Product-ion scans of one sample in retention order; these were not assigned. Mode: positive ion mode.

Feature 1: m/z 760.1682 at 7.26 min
{"moz": [125.001, 184.073, 185.077, 369.349, 391.214, 579.530, 758.125],
 "rel_int": [27, 999, 50, 21, 20, 53, 35]}

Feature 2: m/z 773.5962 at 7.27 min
{"moz": [184.073, 185.077, 369.352, 370.354, 371.361, 372.361, 405.190, 579.536, 601.520, 725.502, 738.578, 756.566, 762.596, 763.595, 771.128],
 "rel_int": [999, 137, 137, 266, 105, 39, 67, 59, 44, 65, 68, 52, 592, 62, 44]}

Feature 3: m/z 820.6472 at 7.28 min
{"moz": [184.074, 762.598],
 "rel_int": [138, 999]}

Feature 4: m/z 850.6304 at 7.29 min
{"moz": [184.073, 185.078, 575.511, 601.510, 746.627, 762.602, 763.603, 790.485, 791.546, 792.620, 797.643, 832.594, 833.647, 850.625],
 "rel_int": [112, 10, 15, 9, 10, 62, 406, 22, 14, 44, 12, 16, 12, 999]}

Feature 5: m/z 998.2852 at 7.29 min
{"moz": [221.081, 223.062, 281.054, 341.019, 355.070, 371.102, 429.090, 445.117, 503.102, 519.130, 575.498, 927.714, 944.753, 945.721, 963.229, 963.258, 963.280, 998.288],
 "rel_int": [16, 14, 43, 39, 155, 172, 130, 113, 46, 22, 14, 30, 25, 15, 29, 20, 24, 999]}

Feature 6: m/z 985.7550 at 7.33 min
{"moz": [575.498, 576.504, 586.392, 599.508, 602.521, 651.445, 676.452, 676.490, 694.488, 808.626, 811.612, 914.655, 914.698, 932.701, 950.710, 967.711, 968.708, 985.759],
 "rel_int": [56, 88, 13, 15, 13, 12, 9, 9, 13, 10, 12, 11, 58, 107, 128, 11, 36, 999]}

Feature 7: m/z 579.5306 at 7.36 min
{"moz": [85.102, 95.085, 225.113, 253.252, 263.169, 264.169, 369.349, 533.455, 534.457, 562.460, 577.679, 579.534],
 "rel_int": [13, 8, 9, 14, 11, 22, 8, 37, 385, 125, 19, 999]}

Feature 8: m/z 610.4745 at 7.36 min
{"moz": [147.120, 203.183, 205.197, 287.269, 336.260, 355.070, 369.352, 575.495, 593.508, 593.521],
 "rel_int": [31, 23, 33, 25, 23, 35, 999, 196, 23, 23]}

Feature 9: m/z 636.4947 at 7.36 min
{"moz": [133.108, 147.118, 161.132, 233.124, 243.213, 287.273, 336.260, 337.270, 338.279, 339.280, 340.287, 369.352, 599.508, 600.507, 601.508, 619.516, 636.499],
 "rel_int": [24, 32, 42, 25, 29, 25, 30, 51, 87, 103, 30, 999, 26, 26, 618, 267, 244]}

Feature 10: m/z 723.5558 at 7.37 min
{"moz": [367.334, 368.338, 369.351, 370.354, 383.337, 384.336, 579.534, 580.537, 581.540, 582.546, 706.584, 723.564],
 "rel_int": [88, 78, 59, 58, 33, 33, 185, 253, 193, 999, 26, 977]}

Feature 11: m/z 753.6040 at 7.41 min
{"moz": [135.117, 147.116, 161.133, 331.188, 349.198, 350.200, 367.207, 368.209, 369.350, 370.354, 384.370, 385.207, 574.493, 576.507, 700.543, 718.549, 735.571, 736.557],
 "rel_int": [30, 32, 49, 40, 66, 48, 96, 44, 943, 999, 38, 170, 74, 29, 47, 154, 51, 153]}

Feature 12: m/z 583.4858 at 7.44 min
{"moz": [123.117, 135.120, 154.128, 161.134, 172.133, 203.179, 205.195, 215.141, 233.228, 257.229, 287.270, 369.350, 370.354, 540.475, 548.483, 566.480, 581.603, 583.484],
 "rel_int": [51, 60, 25, 41, 85, 24, 48, 271, 55, 48, 23, 999, 169, 39, 23, 40, 32, 946]}

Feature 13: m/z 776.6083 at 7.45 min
{"moz": [184.073, 369.352, 479.335, 503.334, 575.502, 601.515, 741.570, 759.582, 774.122, 776.611],
 "rel_int": [122, 15, 20, 24, 147, 7, 21, 11, 6, 999]}

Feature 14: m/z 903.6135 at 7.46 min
{"moz": [219.174, 362.175, 524.282, 525.281, 564.346, 581.341, 594.456, 632.324, 686.377, 742.437, 743.449, 782.503, 799.511, 815.642, 816.628, 850.698, 868.707, 885.684],
 "rel_int": [197, 32, 32, 30, 46, 45, 35, 35, 29, 43, 43, 27, 250, 29, 124, 999, 185, 29]}

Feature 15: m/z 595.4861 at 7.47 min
{"moz": [59.064, 131.098, 139.042, 369.354, 370.352, 414.951, 518.471, 535.406, 593.604, 595.479],
 "rel_int": [327, 16, 24, 73, 40, 63, 63, 24, 34, 999]}

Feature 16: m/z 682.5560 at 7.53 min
{"moz": [219.172, 245.095, 282.284, 369.347, 383.282, 409.291, 411.310, 437.315, 437.333, 483.380, 549.485, 629.528, 664.612, 664.640, 665.456, 665.535, 665.570, 682.559],
 "rel_int": [61, 40, 78, 155, 91, 168, 191, 74, 54, 45, 666, 52, 149, 40, 197, 46, 119, 999]}

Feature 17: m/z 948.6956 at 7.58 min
{"moz": [495.405, 601.507, 611.456, 631.472, 771.614, 781.644, 795.627, 795.662, 813.658, 877.724, 895.673, 895.740, 895.804, 913.689, 913.726, 930.712, 931.695, 948.694],
 "rel_int": [19, 18, 16, 26, 17, 35, 14, 38, 47, 41, 21, 163, 14, 54, 111, 15, 32, 999]}

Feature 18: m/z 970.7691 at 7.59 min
{"moz": [369.353, 575.494, 577.517, 579.546, 599.485, 615.489, 617.520, 679.483, 795.611, 807.631, 817.636, 835.629, 899.688, 917.712, 917.750, 935.732, 935.770, 953.715],
 "rel_int": [151, 192, 254, 103, 238, 159, 106, 180, 107, 175, 102, 110, 154, 999, 295, 837, 170, 141]}

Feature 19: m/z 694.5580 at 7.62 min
{"moz": [263.237, 291.202, 369.350, 383.332, 395.286, 397.294, 421.292, 423.311, 439.201, 495.266, 549.490, 551.329, 575.503, 579.531, 607.389, 677.548, 692.348, 694.558],
 "rel_int": [21, 22, 154, 69, 38, 175, 195, 48, 50, 114, 80, 98, 526, 332, 92, 88, 27, 999]}

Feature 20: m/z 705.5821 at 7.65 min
{"moz": [161.137, 175.148, 185.071, 189.162, 265.215, 301.213, 303.237, 314.277, 319.232, 337.231, 368.336, 369.351, 370.354, 371.363, 669.545, 687.565, 688.574, 705.585],
 "rel_int": [37, 26, 33, 29, 27, 62, 82, 60, 33, 142, 35, 664, 131, 85, 63, 28, 88, 999]}

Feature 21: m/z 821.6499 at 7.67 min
{"moz": [184.072, 506.387, 576.498, 577.505, 578.524, 602.510, 638.585, 761.419, 761.484, 762.574, 779.423, 786.620, 804.627, 821.645],
 "rel_int": [10, 8, 7, 5, 9, 10, 105, 66, 5, 181, 14, 8, 5, 999]}

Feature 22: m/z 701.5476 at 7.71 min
{"moz": [147.114, 161.133, 175.154, 203.184, 215.178, 243.210, 259.240, 297.178, 315.191, 319.215, 333.177, 333.202, 369.350, 369.381, 370.352, 383.333, 683.532, 701.546],
 "rel_int": [16, 30, 13, 16, 14, 21, 25, 21, 46, 26, 18, 76, 416, 26, 42, 115, 57, 999]}

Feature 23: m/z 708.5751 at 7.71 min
{"moz": [245.219, 369.348, 409.295, 411.311, 435.310, 437.322, 495.250, 534.530, 549.489, 551.321, 551.339, 575.506, 607.385, 663.450, 673.534, 690.530, 691.563, 708.573],
 "rel_int": [22, 112, 53, 135, 209, 21, 38, 16, 82, 25, 16, 441, 27, 133, 14, 12, 16, 999]}

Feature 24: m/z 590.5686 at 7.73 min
{"moz": [89.061, 133.093, 177.114, 195.121, 195.137, 200.232, 377.328, 391.342, 430.390, 590.569],
 "rel_int": [29, 76, 28, 267, 40, 11, 62, 30, 24, 999]}

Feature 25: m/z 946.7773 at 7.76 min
{"moz": [577.521, 601.514, 615.492, 617.510, 627.456, 629.472, 633.504, 647.470, 771.624, 793.634, 811.638, 875.693, 893.683, 893.718, 911.724, 929.666, 929.736, 946.768],
 "rel_int": [16, 49, 21, 57, 75, 54, 25, 16, 27, 16, 24, 22, 23, 204, 259, 16, 19, 999]}

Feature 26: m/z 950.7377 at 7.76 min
{"moz": [283.206, 573.487, 589.482, 599.501, 599.521, 613.483, 615.502, 621.488, 635.493, 659.454, 773.592, 879.741, 897.697, 915.703, 915.766, 932.721, 933.707, 950.727],
 "rel_int": [16, 38, 19, 49, 24, 48, 38, 30, 21, 29, 24, 27, 150, 237, 34, 22, 45, 999]}

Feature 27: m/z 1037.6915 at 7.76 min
{"moz": [217.159, 219.174, 381.243, 383.263, 616.312, 672.367, 728.421, 778.391, 784.476, 834.449, 834.469, 890.527, 928.572, 946.590, 946.638, 1002.654, 1002.689, 1037.690],
 "rel_int": [38, 62, 35, 18, 28, 62, 86, 52, 18, 18, 56, 54, 19, 222, 24, 55, 16, 999]}

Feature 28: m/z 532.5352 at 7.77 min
{"moz": [89.007, 89.061, 133.087, 143.016, 151.097, 329.214, 333.302, 347.221, 413.304, 515.412, 532.531],
 "rel_int": [24, 32, 22, 310, 290, 373, 41, 32, 25, 999, 516]}

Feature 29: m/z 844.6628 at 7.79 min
{"moz": [184.074, 369.355, 545.380, 547.402, 553.384, 571.398, 575.498, 577.515, 601.524, 784.634, 785.549, 786.599, 788.623, 809.619, 809.666, 814.679, 827.622, 844.657],
 "rel_int": [60, 21, 112, 94, 16, 71, 21, 59, 63, 15, 28, 161, 20, 44, 25, 21, 85, 999]}

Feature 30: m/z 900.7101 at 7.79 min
{"moz": [184.074, 277.220, 549.484, 571.473, 573.488, 575.501, 589.481, 603.535, 609.442, 611.465, 613.482, 813.684, 847.664, 847.693, 865.686, 882.714, 883.690, 900.710],
 "rel_int": [48, 13, 29, 18, 20, 34, 36, 15, 37, 25, 14, 297, 22, 43, 258, 35, 89, 999]}

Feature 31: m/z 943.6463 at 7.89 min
{"moz": [217.153, 219.173, 362.172, 426.159, 564.347, 575.502, 576.508, 626.441, 632.335, 644.459, 646.484, 782.515, 799.508, 826.530, 890.694, 908.707, 926.713, 943.652],
 "rel_int": [102, 735, 104, 96, 127, 208, 248, 125, 144, 149, 101, 106, 336, 143, 224, 735, 171, 999]}

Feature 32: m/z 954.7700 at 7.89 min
{"moz": [575.502, 601.514, 619.469, 645.482, 901.724, 919.732, 936.712],
 "rel_int": [26, 27, 34, 55, 999, 178, 21]}

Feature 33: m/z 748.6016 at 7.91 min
{"moz": [184.073, 369.352, 370.356, 371.359, 395.369, 397.380, 449.330, 451.343, 475.339, 489.356, 575.504, 601.520, 603.508, 607.565, 695.575, 713.578, 731.580, 748.600],
 "rel_int": [24, 133, 130, 88, 72, 23, 44, 35, 62, 25, 92, 34, 19, 278, 98, 60, 62, 999]}

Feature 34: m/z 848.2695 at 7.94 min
{"moz": [184.073, 281.050, 297.086, 341.016, 355.070, 371.100, 429.086, 445.120, 491.373, 519.142, 531.398, 549.420, 577.542, 685.651, 760.584, 789.578, 813.644, 848.267],
 "rel_int": [41, 69, 75, 101, 234, 310, 109, 174, 162, 51, 32, 66, 37, 40, 63, 32, 131, 999]}

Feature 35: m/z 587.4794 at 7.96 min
{"moz": [243.214, 313.273, 314.275, 367.335, 369.351, 370.354, 551.504, 552.503, 570.519, 587.479],
 "rel_int": [25, 140, 146, 24, 214, 31, 35, 999, 39, 260]}

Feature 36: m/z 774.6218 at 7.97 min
{"moz": [184.073, 313.274, 337.273, 369.351, 370.349, 475.334, 477.354, 489.373, 501.354, 503.367, 549.481, 575.503, 601.512, 721.543, 739.557, 757.592, 772.135, 774.623],
 "rel_int": [77, 20, 24, 86, 15, 62, 169, 19, 350, 32, 36, 82, 53, 18, 32, 350, 20, 999]}

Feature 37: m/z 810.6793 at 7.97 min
{"moz": [184.074, 264.269, 369.353, 453.347, 575.510, 612.601, 614.603, 630.615, 648.626, 728.557, 733.543, 751.521, 751.575, 775.586, 775.639, 792.664, 793.645, 810.677],
 "rel_int": [401, 131, 85, 42, 48, 132, 34, 377, 106, 75, 50, 38, 46, 50, 64, 999, 69, 712]}

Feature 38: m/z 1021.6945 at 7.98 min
{"moz": [219.175, 365.243, 494.259, 550.324, 768.500, 948.594, 968.724, 986.655, 1004.669, 1021.695],
 "rel_int": [24, 21, 70, 450, 162, 31, 34, 206, 999, 180]}

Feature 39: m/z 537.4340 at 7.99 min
{"moz": [133.095, 151.073, 169.080, 222.799, 222.904, 227.180, 249.260, 249.959, 281.045, 281.296, 282.047, 300.068, 369.355, 520.467],
 "rel_int": [85, 60, 32, 110, 110, 111, 155, 116, 62, 164, 165, 42, 999, 224]}

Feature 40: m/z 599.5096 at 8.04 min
{"moz": [59.063, 231.103, 370.360, 599.504],
 "rel_int": [154, 159, 28, 999]}

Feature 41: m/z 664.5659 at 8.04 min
{"moz": [88.114, 217.161, 343.316, 369.361, 370.357, 383.356, 473.391, 496.260, 529.456, 529.468, 552.329, 608.374, 608.406, 629.533, 646.601, 646.621, 647.535, 664.567],
 "rel_int": [263, 62, 140, 348, 138, 66, 146, 103, 94, 77, 208, 83, 218, 264, 128, 193, 307, 999]}

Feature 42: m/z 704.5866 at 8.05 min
{"moz": [135.118, 147.119, 149.132, 161.133, 243.211, 287.274, 301.216, 317.209, 318.210, 319.225, 335.220, 336.228, 369.350, 370.353, 537.429, 669.553, 686.557, 687.567],
 "rel_int": [22, 22, 22, 40, 24, 23, 31, 44, 48, 43, 68, 48, 999, 438, 28, 35, 77, 202]}

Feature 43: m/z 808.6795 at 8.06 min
{"moz": [88.114, 184.074, 369.354, 392.300, 535.412, 578.527, 625.524, 667.583, 667.631, 748.645, 749.479, 749.519, 749.617, 773.633, 791.632, 806.054, 806.135, 808.677],
 "rel_int": [108, 11, 26, 8, 6, 8, 10, 6, 7, 7, 10, 13, 17, 15, 11, 9, 10, 999]}

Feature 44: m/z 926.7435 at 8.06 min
{"moz": [277.215, 549.486, 575.499, 589.479, 597.484, 599.501, 611.467, 613.481, 615.498, 627.460, 629.478, 635.461, 767.587, 781.630, 873.694, 891.703, 909.712, 926.735],
 "rel_int": [20, 58, 209, 19, 31, 27, 82, 38, 59, 25, 17, 41, 31, 29, 172, 293, 159, 999]}

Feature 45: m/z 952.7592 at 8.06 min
{"moz": [219.173, 573.488, 575.500, 577.516, 589.482, 599.499, 601.518, 613.483, 615.493, 635.468, 637.476, 639.508, 661.480, 823.491, 899.711, 917.718, 935.609, 935.721],
 "rel_int": [40, 45, 499, 56, 64, 97, 331, 41, 156, 131, 74, 47, 112, 55, 862, 999, 76, 57]}

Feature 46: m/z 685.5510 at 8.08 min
{"moz": [147.066, 161.134, 221.084, 222.086, 266.999, 281.052, 282.055, 317.212, 341.018, 342.020, 355.069, 356.072, 359.028, 360.031, 369.352, 429.087, 430.089, 685.554],
 "rel_int": [36, 32, 96, 46, 50, 52, 42, 252, 254, 293, 187, 180, 44, 50, 999, 286, 509, 601]}

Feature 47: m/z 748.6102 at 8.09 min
{"moz": [243.214, 317.212, 369.351, 370.355, 370.373, 371.359, 395.368, 397.383, 449.324, 475.339, 577.517, 603.535, 695.571, 713.552, 713.592, 731.581, 743.544, 748.612],
 "rel_int": [24, 29, 171, 47, 18, 34, 67, 284, 123, 204, 214, 24, 140, 26, 58, 169, 31, 999]}

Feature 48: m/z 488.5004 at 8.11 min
{"moz": [71.088, 88.114, 89.062, 107.072, 107.086, 275.254, 277.214, 289.281, 359.201, 471.334, 471.459, 471.487],
 "rel_int": [42, 93, 199, 999, 129, 124, 83, 423, 141, 81, 378, 162]}

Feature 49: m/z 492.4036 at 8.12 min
{"moz": [60.085, 88.117, 102.129, 251.047, 269.161, 307.106, 363.175, 419.234, 475.295, 492.403],
 "rel_int": [26, 31, 999, 34, 30, 78, 191, 163, 380, 381]}

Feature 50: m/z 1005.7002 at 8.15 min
{"moz": [199.075, 219.174, 255.138, 311.202, 367.265, 423.326, 578.518, 714.464, 764.427, 820.487, 876.552, 932.613, 952.747, 970.760, 988.670, 988.702, 988.747, 1005.705],
 "rel_int": [20, 114, 99, 170, 33, 26, 10, 13, 31, 75, 154, 288, 22, 9, 29, 10, 9, 999]}

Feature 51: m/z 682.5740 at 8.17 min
{"moz": [135.117, 161.133, 243.211, 245.235, 261.198, 279.194, 279.201, 367.329, 369.350, 553.324, 608.391, 609.394, 647.529, 647.551, 664.618, 665.454, 665.546, 682.575],
 "rel_int": [47, 49, 60, 36, 37, 44, 38, 70, 999, 119, 71, 71, 96, 257, 40, 416, 104, 390]}

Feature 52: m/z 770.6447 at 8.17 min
{"moz": [369.356, 370.357, 371.368, 383.366, 411.310, 437.327, 497.387, 577.518, 579.516, 703.557, 710.580, 735.610, 753.600],
 "rel_int": [79, 70, 25, 23, 172, 243, 22, 999, 38, 46, 56, 285, 26]}

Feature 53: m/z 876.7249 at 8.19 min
{"moz": [184.074, 531.396, 547.471, 549.482, 561.449, 585.453, 587.455, 613.481, 717.567, 741.586, 745.604, 789.624, 823.673, 823.698, 841.691, 859.630, 859.694, 876.721],
 "rel_int": [21, 18, 140, 26, 71, 30, 59, 111, 44, 21, 23, 23, 42, 25, 228, 22, 32, 999]}

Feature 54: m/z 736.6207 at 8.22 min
{"moz": [147.117, 161.133, 243.211, 257.224, 287.276, 301.216, 315.196, 333.206, 351.217, 369.351, 370.356, 371.361, 383.366, 577.510, 603.530, 683.570, 701.557, 719.561],
 "rel_int": [29, 36, 25, 21, 21, 21, 23, 57, 91, 999, 35, 23, 367, 45, 54, 94, 126, 197]}

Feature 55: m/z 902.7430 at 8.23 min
{"moz": [184.074, 277.216, 487.336, 573.486, 575.502, 577.517, 587.461, 589.482, 611.461, 613.478, 743.579, 753.595, 815.696, 849.694, 867.703, 884.727, 885.714, 902.738],
 "rel_int": [42, 27, 21, 111, 32, 27, 85, 53, 71, 88, 131, 26, 300, 98, 314, 21, 93, 999]}

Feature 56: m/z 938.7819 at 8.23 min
{"moz": [113.133, 149.023, 149.060, 167.033, 167.071, 261.146, 279.159, 391.284, 408.309, 419.352, 475.411, 531.476, 548.501],
 "rel_int": [21, 142, 25, 47, 26, 36, 91, 999, 46, 227, 389, 77, 570]}

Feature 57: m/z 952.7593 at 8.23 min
{"moz": [307.208, 573.492, 575.502, 601.519, 613.478, 619.474, 623.499, 635.468, 637.482, 643.469, 661.480, 793.600, 807.653, 819.650, 899.707, 917.714, 935.728, 952.750],
 "rel_int": [15, 16, 498, 43, 16, 13, 15, 17, 50, 17, 79, 24, 15, 33, 415, 259, 33, 999]}

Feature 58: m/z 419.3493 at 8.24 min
{"moz": [85.107, 107.052, 121.062, 149.022, 149.061, 167.031, 167.069, 275.167, 402.337],
 "rel_int": [68, 999, 40, 849, 695, 142, 95, 122, 368]}

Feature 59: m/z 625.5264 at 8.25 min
{"moz": [59.063, 95.090, 221.074, 257.110, 257.124, 281.059, 538.356, 625.533],
 "rel_int": [141, 49, 37, 50, 235, 21, 29, 999]}

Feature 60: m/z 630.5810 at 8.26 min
{"moz": [83.087, 89.060, 100.114, 287.259, 369.346, 369.368, 383.315, 384.327, 385.332, 412.351, 413.342, 413.370, 440.373, 467.406, 469.405, 595.559, 613.454, 630.575],
 "rel_int": [20, 14, 181, 6, 32, 29, 15, 29, 88, 8, 8, 53, 35, 32, 24, 64, 37, 999]}

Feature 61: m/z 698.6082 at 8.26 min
{"moz": [147.119, 161.135, 175.149, 259.240, 277.216, 279.236, 295.227, 367.334, 369.352, 370.352, 371.358, 385.345, 397.297, 425.328, 579.528, 579.548, 663.568, 698.603],
 "rel_int": [28, 39, 30, 41, 28, 47, 61, 293, 881, 42, 61, 76, 47, 42, 67, 59, 215, 999]}

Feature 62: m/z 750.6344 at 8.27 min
{"moz": [161.133, 243.208, 301.218, 319.228, 369.353, 383.366, 397.383, 477.357, 565.461, 577.515, 603.538, 615.512, 697.593, 715.597, 732.628, 733.581, 750.631],
 "rel_int": [25, 21, 36, 36, 76, 83, 999, 54, 62, 61, 34, 35, 144, 79, 27, 25, 624]}

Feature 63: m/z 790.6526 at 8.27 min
{"moz": [88.114, 184.073, 489.339, 489.361, 490.358, 491.376, 493.389, 495.417, 517.390, 519.407, 549.485, 575.503, 601.517, 603.531, 629.543, 755.625, 773.620, 790.651],
 "rel_int": [19, 26, 11, 11, 8, 171, 160, 9, 111, 11, 14, 38, 102, 12, 10, 18, 104, 999]}

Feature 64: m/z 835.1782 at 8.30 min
{"moz": [392.386, 518.861, 519.362, 535.399, 561.413, 577.517, 614.623, 615.628, 632.631, 633.637, 794.568, 805.135, 805.639, 832.491, 835.173],
 "rel_int": [8, 6, 7, 13, 16, 11, 29, 17, 33, 25, 11, 14, 52, 7, 999]}

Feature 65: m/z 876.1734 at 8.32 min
{"moz": [293.211, 547.468, 548.478, 549.487, 576.434, 577.440, 578.445, 604.463, 629.478, 630.478, 817.701, 837.674, 838.687, 841.687, 845.653, 846.170, 858.688, 876.176],
 "rel_int": [170, 304, 395, 145, 165, 305, 466, 148, 157, 554, 589, 239, 230, 239, 135, 298, 304, 999]}

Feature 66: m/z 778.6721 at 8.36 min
{"moz": [59.063, 369.352, 477.353, 479.371, 481.388, 491.371, 493.390, 504.381, 505.387, 551.502, 577.515, 603.533, 718.567, 743.618, 761.625],
 "rel_int": [20, 107, 25, 999, 37, 49, 23, 21, 681, 21, 213, 186, 23, 130, 275]}

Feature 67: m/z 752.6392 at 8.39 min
{"moz": [265.251, 301.215, 369.351, 383.367, 397.383, 398.389, 399.390, 453.358, 465.355, 479.373, 577.518, 591.538, 605.540, 699.594, 717.590, 727.564, 727.590, 752.632],
 "rel_int": [19, 17, 186, 73, 63, 87, 70, 178, 22, 261, 161, 27, 20, 43, 58, 29, 20, 999]}

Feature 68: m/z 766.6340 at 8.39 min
{"moz": [109.103, 135.118, 147.117, 203.181, 317.212, 335.220, 369.354, 395.369, 397.382, 467.372, 493.389, 577.521, 605.551, 713.589, 731.593, 749.629],
 "rel_int": [25, 28, 28, 30, 34, 47, 76, 25, 999, 629, 697, 532, 81, 21, 84, 29]}

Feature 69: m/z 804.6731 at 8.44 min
{"moz": [100.113, 102.128, 184.074, 339.288, 369.350, 375.183, 376.186, 413.267, 414.268, 503.369, 505.386, 507.405, 531.403, 577.518, 603.534, 769.628, 787.642, 804.672],
 "rel_int": [16, 24, 12, 10, 23, 13, 9, 26, 29, 17, 337, 24, 141, 103, 46, 39, 251, 999]}

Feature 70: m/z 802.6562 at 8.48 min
{"moz": [100.116, 184.074, 185.077, 219.172, 313.269, 339.286, 369.348, 501.368, 503.370, 505.375, 529.388, 551.499, 575.502, 577.518, 577.578, 599.508, 785.626, 802.666],
 "rel_int": [11, 115, 13, 11, 11, 23, 15, 10, 175, 11, 256, 11, 10, 318, 12, 18, 483, 999]}

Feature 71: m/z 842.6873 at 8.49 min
{"moz": [171.119, 184.072, 185.076, 195.033, 543.402, 545.420, 547.427, 568.390, 569.419, 575.496, 577.528, 601.516, 782.523, 782.558, 807.653, 824.708, 825.660, 834.062],
 "rel_int": [34, 318, 73, 33, 541, 387, 51, 28, 169, 195, 84, 352, 49, 41, 91, 139, 999, 34]}

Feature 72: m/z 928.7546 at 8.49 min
{"moz": [491.373, 531.401, 575.503, 577.513, 599.500, 600.504, 601.514, 611.468, 613.479, 629.475, 630.482, 631.485, 637.480, 771.609, 875.710, 893.719, 911.728, 928.753],
 "rel_int": [43, 44, 26, 37, 119, 26, 73, 38, 90, 36, 72, 100, 34, 31, 186, 243, 94, 999]}

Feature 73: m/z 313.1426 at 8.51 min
{"moz": [59.061, 65.042, 91.057, 121.031, 149.023, 159.110, 205.080, 296.190, 296.211, 296.227],
 "rel_int": [32, 50, 919, 90, 999, 52, 691, 71, 106, 71]}

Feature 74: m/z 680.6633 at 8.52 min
{"moz": [59.061, 135.116, 147.122, 217.195, 257.227, 277.219, 295.226, 369.351, 383.317, 439.197, 495.264, 551.328, 607.387, 662.645, 663.449, 663.496, 663.568, 680.661],
 "rel_int": [26, 25, 25, 22, 26, 73, 166, 795, 34, 49, 218, 276, 244, 37, 999, 31, 323, 261]}

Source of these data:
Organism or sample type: Rattus norvegicus
Study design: Plasma metabolomics of high and low capacity running rats fed ad libitum or calorie restricted (40%) for one year. Animals were sampled fed or fasted. The aim is to link caloric restriction effects to intrinsic oxidative capacity.
Run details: treatment: caloric restriction 40%; feeding state: Fed; time: 52 weeks of diet; material: plasma; genotype: high capacity runner; method: reversed phase LC-QTOF
Dataset: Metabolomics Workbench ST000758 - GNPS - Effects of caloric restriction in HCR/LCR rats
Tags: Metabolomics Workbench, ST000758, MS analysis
